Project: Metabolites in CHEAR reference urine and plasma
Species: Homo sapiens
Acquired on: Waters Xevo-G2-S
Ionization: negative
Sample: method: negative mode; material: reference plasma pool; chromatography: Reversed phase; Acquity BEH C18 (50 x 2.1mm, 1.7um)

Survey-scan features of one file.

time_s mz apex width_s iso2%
357 691.844 2.8e3 21 -
357 462.892 2.8e3 5 -
357 310.988 2.4e3 8 -
357 104.960 2.4e3 19 -
357 294.881 2.2e3 9 -
358 346.900 1.2e4 16 -
358 508.882 8.4e3 5 28
358 414.980 7.1e3 7 -
358 348.897 6.6e3 7 -
358 574.867 6.5e3 5 -
358 579.902 4.1e3 18 -
358 803.818 3.8e3 7 -
358 150.947 3.7e3 15 -
358 614.908 3.6e3 15 -
358 461.885 3.4e3 7 -
358 620.853 3.0e3 12 -
358 447.938 2.9e3 6 -
358 86.994 2.9e3 20 -
358 154.983 2.8e3 9 -
358 273.930 2.8e3 17 -
358 730.884 2.6e3 13 -
359 502.919 1.2e4 17 -
359 301.010 7.1e3 9 -
359 616.911 4.9e3 12 -
359 264.920 4.7e3 9 -
359 466.847 4.3e3 10 -
359 804.828 4.2e3 10 -
359 422.961 3.9e3 25 -
359 389.947 3.5e3 10 -
359 461.878 3.4e3 13 -
359 341.007 3.3e3 7 -
359 268.894 3.3e3 17 -
359 615.891 3.3e3 6 -
359 574.958 3.2e3 12 -
359 390.938 3.2e3 13 -
359 657.953 3.0e3 14 -
359 298.010 3.0e3 17 -
359 460.986 2.9e3 8 -
359 807.840 2.8e3 12 -
359 620.865 2.5e3 9 -
